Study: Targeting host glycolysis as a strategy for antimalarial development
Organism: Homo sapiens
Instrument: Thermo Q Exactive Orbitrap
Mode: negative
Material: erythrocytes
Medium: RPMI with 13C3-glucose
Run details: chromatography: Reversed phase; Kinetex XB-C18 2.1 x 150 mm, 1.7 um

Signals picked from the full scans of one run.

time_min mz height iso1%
0.08 136.050 1.2e5 -
0.09 83.023 1.4e6 -
0.10 60.016 1.7e6 -
0.10 75.026 1.1e4 -
0.14 60.016 1.6e6 -
0.15 68.013 1.7e6 -
0.15 83.023 1.5e6 -
0.15 85.003 9.8e5 -
0.15 98.023 9.0e5 -
0.15 74.023 2.9e5 -
0.15 91.029 1.2e5 -
0.18 60.018 2.8e4 -
0.23 60.016 1.9e6 -
0.24 134.046 4.3e4 -
0.25 85.003 9.7e5 -
0.27 68.013 1.6e6 -
0.27 91.029 1.3e5 -
0.28 60.016 1.7e6 -
0.28 75.007 9.4e5 -
0.29 83.023 1.5e6 -
0.29 85.003 1.0e6 -
0.29 74.023 3.1e5 -
0.29 143.009 1.1e4 -
0.32 83.023 1.4e6 -
0.34 60.016 1.5e6 -
0.34 68.013 1.3e6 -
0.37 60.016 1.6e6 -
0.40 169.122 1.1e4 -
0.44 68.013 1.6e6 -
0.44 91.029 1.1e5 -
0.45 75.007 8.9e5 -
0.45 98.023 8.5e5 -
0.45 134.046 4.3e4 -
0.45 170.027 1.4e4 -
0.47 60.016 1.5e6 -
0.47 83.023 1.1e6 -
0.51 85.003 9.1e5 -
0.53 98.023 8.0e5 -
0.53 136.050 1.0e5 -
0.58 60.018 3.2e4 -
0.60 60.016 1.7e6 -
0.60 136.050 1.1e5 -
0.64 237.973 1.3e4 -
0.64 219.098 1.2e4 -
0.65 60.018 3.2e4 -
0.65 116.919 1.1e4 -
0.65 171.065 1.1e4 -
0.67 98.023 9.2e5 -
0.67 86.023 3.9e5 -
0.68 83.023 1.6e6 -
0.68 85.003 1.0e6 -
0.68 91.029 1.4e5 -
0.72 60.016 1.7e6 -
0.72 172.097 1.2e4 -
0.73 167.056 1.1e4 -
0.74 96.031 1.3e4 -
0.76 75.007 9.4e5 -
0.77 83.023 1.6e6 -
0.78 72.991 5.7e5 -
0.79 60.016 1.9e6 1
0.79 85.003 1.0e6 -
0.79 75.007 9.5e5 -
0.79 65.997 3.5e5 -
0.79 203.082 2.1e5 13
0.79 104.034 2.4e4 -
0.79 143.034 1.1e4 -
0.81 60.016 1.6e6 1
0.88 75.007 9.9e5 -
0.88 91.029 1.4e5 -
0.90 85.003 1.1e6 -
0.90 98.023 9.3e5 -
0.90 152.045 8.9e4 -
0.96 60.016 1.8e6 -
1.00 136.050 1.1e5 -
1.01 60.018 5.7e4 -
1.04 118.925 2.8e4 -
1.05 68.013 1.8e6 -
1.05 85.003 1.1e6 -
1.05 75.007 1.0e6 -
1.05 98.023 9.9e5 -
1.05 72.991 5.9e5 -
1.05 86.023 4.2e5 -
1.05 113.034 4.0e5 -
1.05 65.997 3.6e5 -
1.05 92.024 3.2e5 -
1.05 115.075 2.0e5 -
1.05 91.029 1.3e5 -
1.06 134.046 4.3e4 -
1.06 370.923 1.2e4 -
1.07 305.069 1.7e6 22
1.07 83.023 1.5e6 -
1.07 73.028 1.7e5 -
1.07 633.127 1.5e5 19
1.07 306.067 1.4e5 20
1.07 304.061 9.8e4 -
1.07 376.043 5.2e4 -
1.07 316.060 5.0e4 -
1.07 668.063 5.0e4 43
1.07 333.527 3.8e4 -
1.07 667.064 3.5e4 -
1.07 649.096 2.7e4 -
1.07 324.042 2.6e4 -
1.07 307.080 1.8e4 -
1.07 360.048 1.6e4 -
1.07 135.970 1.4e4 -
1.09 611.144 1.9e6 24
1.09 354.061 8.5e5 10
1.09 338.066 2.8e5 10
1.09 565.048 1.9e5 21
1.09 168.027 9.0e4 -
1.09 322.071 6.6e4 -
1.09 336.051 3.1e4 -
1.09 67.905 2.8e4 -
1.09 247.057 2.6e4 -
1.09 302.533 2.1e4 -
1.10 60.016 2.4e6 1
1.10 89.023 1.1e6 -
1.10 96.959 3.8e5 -
1.10 211.929 9.4e4 -
1.10 606.075 7.5e4 -
1.10 568.057 2.8e4 -
1.11 134.893 7.3e6 -
1.11 136.890 2.4e6 -
1.11 133.013 9.8e5 -
1.11 259.022 9.1e5 9
1.11 135.893 8.2e5 -
1.11 92.926 5.2e5 -
1.11 132.899 3.6e5 -
1.11 261.038 2.8e5 -
1.11 425.081 2.7e5 -
1.11 137.891 2.6e5 -
1.11 207.014 1.1e5 -
1.11 260.089 7.8e4 -
1.11 300.049 7.7e4 -
1.11 319.043 6.6e4 -
1.11 184.985 6.4e4 -
1.11 604.070 3.4e4 -
1.11 349.054 3.4e4 -
1.11 174.040 2.2e4 -
1.12 146.045 1.0e7 6
1.12 195.050 1.0e7 7
1.12 132.029 9.2e6 4
1.12 60.016 3.2e6 1
1.12 135.029 1.3e6 -
1.12 165.039 1.2e6 -
1.12 163.839 1.0e6 -
1.12 165.836 9.9e5 -
1.12 70.944 9.2e5 -
1.12 72.942 6.0e5 -
1.12 160.841 5.3e5 -
1.12 162.838 5.2e5 -
1.12 171.005 4.6e5 -
1.12 147.029 3.2e5 -
1.12 262.032 2.6e5 -
1.12 115.002 2.4e5 -
1.12 102.055 2.3e5 -
1.12 146.865 2.0e5 -
1.12 144.868 1.9e5 -
1.12 267.072 1.9e5 -
1.12 203.067 1.7e5 -
1.12 229.011 1.7e5 -
1.12 193.035 1.6e5 -
1.12 166.834 1.6e5 -
1.12 209.066 1.3e5 -
1.12 272.089 1.1e5 -
1.12 250.093 1.0e5 -
1.12 317.146 1.0e5 -
1.12 175.035 9.3e4 -
1.12 241.012 7.4e4 -
1.12 167.996 6.8e4 -
1.12 289.033 6.7e4 -
1.12 168.990 6.5e4 -
1.12 247.093 6.1e4 -
1.12 219.062 5.3e4 -
1.12 233.077 5.1e4 -
1.12 274.104 5.1e4 -
1.12 217.082 4.6e4 -
1.13 96.968 1.1e7 -
1.13 78.957 1.8e6 -
1.13 128.034 1.6e6 5
1.13 191.055 1.3e6 -
1.13 177.039 1.1e6 -
1.13 290.088 7.5e5 -
1.13 154.927 6.6e5 -
1.13 162.841 5.3e5 -
1.13 164.839 4.2e5 -
1.13 318.076 4.1e5 11
1.13 167.833 3.6e5 -
1.13 149.044 3.5e5 -
1.13 236.077 3.3e5 -
1.13 204.004 3.2e5 -
1.13 200.932 2.9e5 -
1.13 156.924 2.3e5 -
1.13 99.924 1.7e5 -
1.13 88.986 1.6e5 -
1.13 347.040 1.5e5 -
1.13 152.045 1.2e5 -
1.13 161.011 8.5e4 -
1.13 80.973 7.8e4 -
1.13 140.011 6.3e4 -
1.13 146.995 4.5e4 -
1.14 94.923 1.3e7 -
1.14 96.921 2.1e6 -
1.14 150.885 1.3e6 -
1.14 152.883 1.3e6 -
1.14 131.045 7.5e5 -
1.14 189.988 2.5e5 -
1.14 202.929 1.2e5 -
1.14 191.985 8.2e4 -
1.15 108.900 6.8e6 -
1.15 110.898 4.6e6 -
1.15 112.895 6.7e5 -
1.15 168.857 6.5e5 -
1.15 166.859 6.1e5 -
1.16 102.955 4.0e6 -
1.16 118.929 1.7e6 -
1.16 112.984 1.7e6 -
1.16 104.952 1.4e6 -
1.16 203.020 5.4e5 -
1.16 120.926 5.3e5 -
1.16 157.011 3.8e5 -
1.16 218.994 2.0e5 -
1.16 184.959 1.9e5 -
1.16 266.963 1.1e5 -
1.17 218.042 1.3e7 3
1.17 215.032 1.2e7 7
1.17 89.023 1.1e7 5
1.17 116.971 6.3e6 2
1.17 145.061 3.7e6 5
1.17 295.050 3.5e6 8
1.17 132.945 3.2e6 -
1.17 228.071 1.6e6 -
1.17 225.061 1.5e6 9
1.17 124.006 9.6e5 -
1.17 134.942 9.5e5 -
1.17 216.027 6.4e5 -
1.17 128.958 6.2e5 -
1.17 213.017 6.1e5 -
1.17 180.050 6.1e5 -
1.17 171.026 6.1e5 -
1.17 272.098 5.6e5 -
1.17 269.088 4.7e5 -
1.17 127.050 4.7e5 -
1.17 328.059 4.0e5 -
1.17 368.983 3.4e5 -
1.17 298.911 3.3e5 -
1.17 198.975 3.1e5 -
1.17 380.914 2.8e5 -
1.17 282.937 2.8e5 -
1.17 129.018 2.5e5 -
1.17 384.957 2.4e5 -
1.17 377.053 2.3e5 -
1.17 386.954 2.3e5 -
1.17 230.923 2.3e5 -
1.17 213.049 2.3e5 -
1.17 396.888 2.3e5 -
1.17 370.979 2.2e5 -
1.17 272.908 2.1e5 -
1.17 162.039 2.1e5 -
1.17 364.940 1.9e5 -
1.17 386.859 1.8e5 -
1.17 290.879 1.8e5 -
1.17 388.856 1.5e5 -
1.17 308.940 1.5e5 -
1.17 314.885 1.4e5 -
1.17 216.946 1.4e5 -
1.17 328.135 1.4e5 -
1.17 134.035 1.4e5 -
1.17 174.087 1.4e5 -
1.17 300.908 1.3e5 -
1.17 194.988 1.2e5 -
1.17 325.125 1.2e5 -
1.17 276.991 1.2e5 -
1.17 354.911 1.2e5 -
1.17 382.911 9.2e4 -
1.18 237.091 1.2e8 9
1.18 182.065 1.1e7 3
1.18 179.055 9.9e6 7
1.18 335.069 7.2e6 11
1.18 319.094 7.0e6 10
1.18 61.987 4.8e6 -
1.18 311.024 3.9e6 9
1.18 235.075 2.4e6 -
1.18 321.053 2.2e6 -
1.18 306.076 2.2e6 9
1.18 305.079 2.0e6 -
1.18 71.012 1.9e6 12
1.18 87.007 1.9e6 -
1.18 242.087 1.8e6 5
1.18 239.077 1.8e6 9
1.18 119.034 1.7e6 -
1.18 92.033 1.7e6 -
1.18 113.023 1.3e6 -
1.18 120.037 1.3e6 -
1.18 79.956 1.3e6 -
1.18 417.072 1.2e6 14
1.18 116.033 1.2e6 -
1.18 513.146 1.0e6 -
1.18 74.022 9.7e5 -
1.18 238.089 8.0e5 -
1.18 420.165 7.8e5 -
1.18 497.172 7.5e5 -
1.18 143.034 7.4e5 -
1.18 417.155 7.2e5 -
1.18 401.098 5.7e5 -
1.18 224.978 4.6e5 -
1.18 393.027 4.6e5 -
1.18 403.056 4.4e5 -
1.18 122.044 4.2e5 -
1.18 340.064 4.1e5 -
1.18 253.086 4.0e5 -
1.18 362.130 3.8e5 -
1.18 131.034 3.7e5 -
1.18 344.032 3.6e5 -
1.18 61.019 3.5e5 -
1.18 149.044 3.4e5 -
1.18 90.017 3.3e5 -
1.18 531.022 3.3e5 -
1.18 324.090 3.2e5 -
1.18 79.955 3.2e5 -
1.18 475.190 3.2e5 -
1.18 74.023 3.1e5 -
1.18 291.008 3.1e5 -
1.18 321.080 3.0e5 -
1.18 501.033 2.9e5 -
1.18 118.050 2.8e5 -
1.18 409.001 2.8e5 -
1.18 130.050 2.6e5 -
1.18 181.070 2.3e5 -
1.18 85.028 2.1e5 -
1.18 506.978 2.1e5 -
1.18 365.139 2.1e5 -
1.18 419.030 2.0e5 -
1.18 156.027 1.9e5 -
1.18 134.044 1.9e5 -
1.18 115.030 1.9e5 -
1.18 483.100 1.9e5 -
1.18 359.119 1.8e5 -
1.18 151.051 1.8e5 -
1.18 136.050 1.8e5 -
1.18 159.029 1.7e5 -
1.18 588.981 1.6e5 -
1.18 187.001 1.5e5 -
1.18 243.039 1.3e5 -
1.18 583.036 1.2e5 -
1.18 581.078 1.2e5 -
1.18 186.037 1.1e5 -
1.18 517.006 1.1e5 -
1.18 390.943 1.0e5 -
1.18 307.065 9.6e4 -
1.18 438.041 8.7e4 -
1.20 94.979 4.8e6 -
1.20 161.044 1.6e6 -
1.20 164.055 1.6e6 3
1.20 88.039 1.5e6 -
1.20 114.055 1.5e6 -
1.20 101.023 1.4e6 -
1.20 102.026 8.8e5 -
1.20 515.048 6.1e5 18
1.20 433.045 5.3e5 -
1.20 499.075 5.1e5 -
1.20 212.065 4.6e5 -
1.20 337.054 3.3e5 -
1.20 597.052 3.1e5 -
1.20 196.058 3.0e5 -
1.20 613.026 2.6e5 -
1.20 387.026 1.9e5 -
1.20 188.020 1.4e5 -
1.20 695.029 1.1e5 -
1.20 125.023 6.4e4 -
1.20 435.031 6.3e4 -
1.21 220.082 2.9e5 -
1.21 256.059 2.0e5 -
1.21 159.076 8.3e4 -
1.21 494.865 6.9e4 -
1.22 130.086 1.6e7 6
1.22 116.070 3.2e6 -
1.22 212.090 2.4e6 -
1.22 180.066 1.5e6 -
1.22 138.055 1.2e6 -
1.22 198.074 1.2e6 -
1.22 228.064 1.0e6 -
1.22 148.043 8.5e5 -
1.22 188.045 6.3e5 -
1.22 214.048 5.1e5 -
1.22 313.161 4.8e5 -
1.22 310.151 3.6e5 -
1.22 204.019 3.6e5 -
1.22 410.222 3.5e5 -
1.22 125.016 2.9e5 -
1.22 132.011 2.8e5 -
1.22 112.050 2.2e5 -
1.22 178.050 1.5e5 -
1.22 134.046 1.5e5 -
1.22 168.066 1.5e5 -
1.22 246.020 1.4e5 -
1.22 310.067 1.3e5 -
1.22 412.218 1.3e5 -
1.22 211.127 1.2e5 -
1.22 206.016 1.2e5 -
